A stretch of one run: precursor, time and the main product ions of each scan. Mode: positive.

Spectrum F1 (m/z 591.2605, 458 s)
major: 591.260, 531.239 | minor: 532.243, 64.008, 563.269, 562.221, 473.233, 487.252, 503.210, 515.245, 477.228, 490.236, 547.271, 81.070, 95.086, 93.070, 472.226, 533.249, 488.256

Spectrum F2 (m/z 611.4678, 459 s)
major: 81.070, 95.086, 67.055, 109.101, 107.086, 121.101, 145.101, 159.117, 69.070, 93.070, 119.086, 133.101, 131.086, 79.055, 171.117, 147.117, 105.070, 173.132, 157.101, 135.117, 185.132, 611.470, 199.148, 55.055, 83.086, 161.132, 187.148, 117.070

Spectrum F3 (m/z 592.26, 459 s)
major: 533.255, 592.264, 531.239, 532.243 | minor: 461.233, 460.222, 473.233, 459.212, 487.251, 564.234, 503.196

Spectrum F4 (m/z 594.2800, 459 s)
major: 533.255, 534.258, 594.279 | minor: 461.232, 460.224, 535.261, 462.236, 505.219, 447.214

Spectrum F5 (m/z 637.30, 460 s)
major: 576.268, 561.249, 577.271, 548.279, 476.215 | minor: 562.252, 549.281, 475.206, 448.220, 488.215, 517.260, 533.254, 608.295, 575.266, 520.238, 477.219, 447.214, 502.232, 559.272, 609.299, 619.289, 637.295, 489.215, 578.280, 580.258, 547.277, 474.201, 460.225

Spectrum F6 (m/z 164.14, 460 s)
major: 164.143, 113.964 | minor: 72.938, 131.974, 90.948, 147.044

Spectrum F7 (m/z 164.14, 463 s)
major: 164.143, 113.963 | minor: 131.974, 72.937, 90.948

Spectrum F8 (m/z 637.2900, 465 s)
major: 576.266, 577.269, 304.095 | minor: 476.213, 475.207, 548.265, 509.292, 575.263, 507.277, 488.215, 448.218, 491.244, 305.102, 477.217, 489.223, 562.250, 549.263, 276.064, 502.231, 608.292, 474.196, 493.261, 447.208, 561.245, 533.259, 245.046, 578.273, 271.073

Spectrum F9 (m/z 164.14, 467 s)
major: 164.143, 113.964, 72.938 | minor: 131.974, 90.948

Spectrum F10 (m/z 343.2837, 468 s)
major: 83.086, 95.086, 81.070, 69.070, 97.101, 57.071, 135.117, 121.101, 219.210, 109.101, 237.221, 123.117, 149.132, 71.086, 163.148, 107.086, 67.055, 55.055, 125.096, 85.102, 139.111, 111.080, 111.117, 93.070, 97.065, 167.143, 240.232 | minor: 61.029

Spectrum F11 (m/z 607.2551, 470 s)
major: 517.223 | minor: 518.227, 563.265, 547.233, 489.229, 607.255

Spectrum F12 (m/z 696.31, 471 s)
major: 575.266, 576.269, 603.261 | minor: 604.264, 475.212, 635.288, 636.291, 529.224, 577.274, 530.228, 476.216, 487.214, 502.203, 501.233, 531.239, 586.256, 503.209, 488.217, 513.229, 81.070, 95.086, 515.206, 547.243, 574.259

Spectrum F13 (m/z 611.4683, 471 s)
major: 81.070, 95.086, 93.070, 67.055, 107.086, 147.117, 121.102, 119.086, 133.101, 145.101, 109.102, 135.117, 79.055, 105.070, 159.117, 283.263, 131.086, 161.133, 173.133, 69.071, 259.206, 91.055, 185.133, 83.086, 171.117, 149.133, 55.055, 175.148

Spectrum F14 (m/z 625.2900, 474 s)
major: 546.259, 547.262, 574.254 | minor: 575.257, 545.256, 486.239, 536.276, 504.249, 460.219, 606.281, 518.268, 565.276, 548.265, 473.230, 515.238, 500.216, 514.233, 422.243, 537.279, 477.218, 501.222, 530.264, 505.257

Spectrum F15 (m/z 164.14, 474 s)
major: 164.144, 113.964 | minor: 72.938, 131.974, 90.948

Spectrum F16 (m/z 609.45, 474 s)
major: 81.070, 95.086, 67.055, 93.070, 145.101, 107.086, 109.102, 159.117, 121.101, 283.263, 119.086, 133.101, 69.071, 105.070, 131.086, 79.055, 171.117, 183.117, 185.133, 147.117, 197.132, 157.101, 609.454, 55.055, 135.117, 83.086, 173.133, 211.148

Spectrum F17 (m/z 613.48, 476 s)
major: 81.071, 95.086, 67.055, 93.071, 119.086, 109.102, 107.086, 145.102, 121.102, 133.102, 147.118, 105.071, 69.071, 135.117, 161.133, 79.055, 159.118, 131.086, 173.133, 91.055, 83.086, 55.055, 149.133, 157.102, 185.133, 171.118, 123.117 | minor: 199.149

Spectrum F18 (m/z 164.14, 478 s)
major: 164.143, 113.964 | minor: 72.938, 131.974, 90.948

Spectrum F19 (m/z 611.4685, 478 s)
major: 81.071, 95.086, 93.070, 67.055, 107.086, 133.101, 121.102, 119.086, 109.102, 159.117, 145.101, 135.117, 79.055, 69.071, 147.117, 105.070, 131.086, 91.055, 173.132, 161.133, 55.055, 83.086, 171.117, 185.132, 199.148, 283.264, 149.133, 187.148

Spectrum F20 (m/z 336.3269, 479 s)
major: 95.086, 81.071, 69.071, 83.086, 109.102, 67.055, 97.102, 123.117, 121.102, 93.071, 55.055, 135.117, 57.071, 107.086 | minor: 133.102, 111.117, 149.133, 71.086, 319.301, 147.117, 114.092, 100.076, 97.066, 161.133, 105.070, 301.289, 79.055, 111.081

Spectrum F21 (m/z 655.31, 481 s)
major: 504.249, 550.291, 567.293, 466.233, 422.244, 522.299, 576.270, 423.250, 552.270, 551.294, 505.252, 577.275, 523.303, 503.244, 566.288, 568.297, 467.237, 421.238, 594.281, 408.227, 452.218, 465.230 | minor: 608.297, 538.255, 502.234, 493.212, 636.291, 492.210

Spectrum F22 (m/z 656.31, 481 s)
major: 505.252, 551.295, 568.297, 467.236, 577.273, 523.302, 423.248, 504.247, 422.243, 466.233, 553.273, 567.291, 503.241, 424.253, 552.296, 578.279, 506.256, 524.306, 595.284, 550.292, 569.300, 609.300, 468.240, 549.291, 539.258, 522.300 | minor: 453.221, 421.238

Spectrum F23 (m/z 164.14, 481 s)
major: 164.144, 113.964 | minor: 72.938, 131.975, 90.948, 135.105, 115.943

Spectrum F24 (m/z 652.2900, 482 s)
major: 503.247, 549.289, 566.292, 465.231, 575.269, 521.297, 422.249, 421.241, 551.268, 593.279, 607.295, 407.225, 565.286 | minor: 451.215, 522.302, 537.253, 576.277, 501.232, 492.211, 635.290, 448.267, 420.233, 466.239, 491.208, 547.269, 502.240, 504.256, 450.281

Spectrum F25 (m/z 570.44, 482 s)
major: 119.086, 145.102, 133.102, 105.071, 107.087, 93.071, 157.102, 159.118, 81.071, 95.087, 131.086, 146.105, 171.118, 121.102, 143.086, 173.134, 147.118, 95.050, 120.089, 183.118, 158.106, 197.134, 109.102, 172.121, 209.134, 185.134, 169.102, 134.105

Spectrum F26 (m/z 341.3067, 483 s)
major: 57.071, 71.087, 85.102, 95.086, 57.035, 81.071 | minor: 69.071, 83.087, 109.102, 67.055, 97.102, 55.055, 341.307, 123.118, 89.061, 111.118, 103.076, 135.118

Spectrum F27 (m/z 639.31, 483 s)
major: 560.277, 561.281, 588.272, 474.240 | minor: 486.241, 559.275, 589.275, 504.251, 473.235, 550.294, 460.219, 532.250, 475.244, 516.250, 500.219, 487.243, 620.298, 514.236, 515.241, 562.285, 423.251, 422.246, 505.260, 488.263

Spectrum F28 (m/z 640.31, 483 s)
major: 561.281, 562.283, 589.275 | minor: 475.243, 560.278, 487.246, 474.239, 559.274, 505.254, 533.253, 551.298, 590.278, 461.224, 517.254, 501.222, 486.243, 515.240, 473.235, 621.302, 488.249, 476.249, 516.246, 504.250, 423.250

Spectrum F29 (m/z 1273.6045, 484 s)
major: 559.274, 587.269 | minor: 560.277, 619.295, 473.236, 637.306, 459.219, 549.291, 588.271

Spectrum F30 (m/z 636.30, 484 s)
major: 559.274, 587.268 | minor: 473.236, 485.236, 549.290, 503.247, 459.218, 531.245, 515.247, 499.215, 619.294, 513.232

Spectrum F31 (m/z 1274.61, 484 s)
major: 559.274, 560.277, 587.269 | minor: 619.295, 588.272, 473.236, 620.298, 561.281, 637.306, 459.218, 549.291, 474.240, 485.237

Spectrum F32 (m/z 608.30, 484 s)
major: 547.273, 548.277, 608.298, 461.235 | minor: 460.226, 462.239, 549.280, 447.218, 505.221, 473.236, 474.242, 459.221, 575.269, 576.271, 433.241, 488.256, 519.243

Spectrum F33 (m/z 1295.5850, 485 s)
major: 659.288, 599.267, 627.262, 641.277 | minor: 537.229, 660.291, 600.272, 583.272, 609.251, 628.265, 615.297, 642.281, 539.206, 538.234

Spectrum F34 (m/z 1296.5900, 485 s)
major: 659.288, 660.291, 599.267, 627.262, 600.271, 628.265, 641.277, 537.229 | minor: 583.272, 642.281, 538.233, 609.251, 601.276, 584.275, 661.294, 615.298, 539.207, 610.255, 540.212, 619.295, 616.301, 526.200

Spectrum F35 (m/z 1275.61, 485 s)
major: 560.277, 559.274, 561.280, 588.272 | minor: 587.269, 620.298, 619.295, 473.236, 474.240, 589.275, 638.308, 621.301, 459.217, 460.222, 485.237, 486.245, 550.294, 515.245, 637.306

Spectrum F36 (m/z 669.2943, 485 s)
major: 517.227, 410.153, 480.219, 545.217, 591.260, 267.149, 465.194, 253.134, 475.215, 283.264, 255.150, 521.218, 549.283, 400.168, 311.295, 466.196, 529.226, 518.228, 266.143, 527.208, 503.246, 535.239 | minor: 447.216, 239.156, 227.120, 268.158, 448.185, 60.045

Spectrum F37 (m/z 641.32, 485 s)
major: 562.283, 561.281, 563.286, 590.278, 560.277 | minor: 476.246, 475.242, 474.239, 488.250, 552.299, 487.246, 591.282, 534.244, 506.258, 516.244, 622.305, 462.227, 502.226, 589.274, 486.240, 489.253, 461.218, 518.258, 505.255, 517.251, 588.272

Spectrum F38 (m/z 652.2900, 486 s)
major: 503.248, 575.269, 549.291, 465.231, 566.292, 519.242, 593.280, 492.215, 501.236, 491.205, 521.296, 565.286, 505.227, 421.243, 551.271, 463.218, 475.210, 422.250, 576.276, 607.297, 493.223 | minor: 407.225, 502.245, 635.288, 487.217, 547.259, 522.305, 529.226

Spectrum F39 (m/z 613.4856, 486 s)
major: 95.086, 81.071, 67.055, 109.102, 121.102, 119.086, 107.086, 69.071, 93.071, 145.102, 159.118, 133.102, 147.118, 173.134, 131.087, 83.087, 105.071, 161.133, 135.118, 613.489, 91.055, 123.118, 149.134, 187.149, 79.055, 55.055, 97.102, 171.118

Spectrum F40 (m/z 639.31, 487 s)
major: 560.277, 561.280 | minor: 474.240, 588.272, 486.241, 559.274, 473.235, 589.275, 532.251, 475.244, 460.219, 504.250, 550.294, 516.249, 487.255, 500.219, 562.284, 515.244, 422.246, 514.235, 620.300, 488.265, 423.252

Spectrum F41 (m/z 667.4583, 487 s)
major: 333.205, 667.457, 389.231, 81.071 | minor: 95.087, 93.071, 67.055, 569.384, 107.086, 121.102, 334.210, 335.260, 83.087, 69.071, 135.118, 60.045, 283.264, 109.102, 133.102, 55.055, 79.055, 119.087, 253.135, 479.207, 105.071, 594.324, 147.118, 131.087

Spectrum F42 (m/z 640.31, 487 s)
major: 561.280, 562.283, 589.275 | minor: 475.243, 560.278, 487.245, 474.239, 559.274, 533.253, 590.278, 505.255, 551.297, 461.224, 517.254, 486.240, 473.234, 515.241, 501.223, 621.302

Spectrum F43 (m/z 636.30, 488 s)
major: 559.274, 587.268 | minor: 473.236, 485.237, 503.247, 459.218, 549.290, 531.245, 515.247, 619.295, 499.215, 513.232

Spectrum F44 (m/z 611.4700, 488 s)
major: 81.070, 95.086, 67.055, 133.101, 119.086, 109.101, 93.070, 145.101, 159.117, 107.086, 105.070, 121.101, 147.117, 131.085, 69.070, 173.132, 79.055, 171.116, 161.132, 135.117, 185.132, 157.101, 83.086, 55.055, 91.055, 199.147, 149.133, 123.117

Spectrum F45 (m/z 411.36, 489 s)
major: 83.086, 95.086, 109.101, 81.070, 69.070, 121.101, 191.179, 107.086, 135.117, 55.055, 149.132, 133.101, 161.132, 147.116, 123.117, 97.101, 57.070, 163.147, 93.070, 137.132 | minor: 119.086, 159.117, 203.179, 105.070, 71.086, 145.101, 173.133, 393.350

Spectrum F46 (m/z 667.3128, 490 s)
major: 311.295, 503.245, 549.287, 566.289, 521.293, 465.229, 565.282, 479.245 | minor: 312.298, 575.266, 551.266, 580.305, 422.247, 421.239, 522.299, 579.296, 504.248, 501.229, 576.270, 593.276, 550.289, 448.264, 466.233, 407.224, 547.277, 493.261, 537.251, 567.294

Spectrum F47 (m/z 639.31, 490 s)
major: 560.274, 561.278, 474.237 | minor: 588.269, 589.272, 486.239, 559.271, 475.241, 532.247, 473.232, 460.218, 516.246, 504.249, 550.292, 487.253, 500.217, 562.282, 514.232, 620.295, 488.258, 515.239, 422.244

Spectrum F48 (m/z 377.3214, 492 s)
major: 69.071, 157.102, 57.071, 83.086, 159.117, 81.071 | minor: 377.322, 149.024, 252.188, 95.086, 89.060, 121.102, 107.086, 183.117, 109.101, 71.086, 251.181, 149.132, 171.117, 67.055, 211.148, 55.055, 199.148, 93.070, 253.195, 197.133, 145.101, 123.117

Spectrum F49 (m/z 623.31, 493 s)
major: 562.290, 563.293 | minor: 462.236, 623.313, 534.255, 461.229, 594.277, 561.288, 460.222, 474.238, 535.258, 463.240, 595.281, 488.254, 506.222

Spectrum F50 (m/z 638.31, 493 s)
major: 559.271, 560.274, 473.233 | minor: 587.266, 588.269, 474.237, 485.235, 561.279, 459.213, 486.246, 531.243, 515.243, 503.245, 549.291, 578.286, 476.213, 460.219, 477.223, 550.294, 532.238, 577.282, 619.294, 514.233, 487.258, 504.254, 499.214, 513.227, 620.297

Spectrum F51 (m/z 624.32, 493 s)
major: 563.293, 564.296 | minor: 624.316, 462.234, 562.290, 463.239, 535.258, 595.280, 461.228, 561.287, 536.261, 475.241, 534.255, 464.244, 596.282, 489.256, 460.222

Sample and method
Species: Euphorbiaceae
Instrument: Q-Exactive Plus
Preparation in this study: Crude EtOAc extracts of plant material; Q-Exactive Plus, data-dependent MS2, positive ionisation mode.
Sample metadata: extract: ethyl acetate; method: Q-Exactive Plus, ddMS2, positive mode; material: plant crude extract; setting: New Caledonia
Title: New Caledonian Euphorbiaceae part1
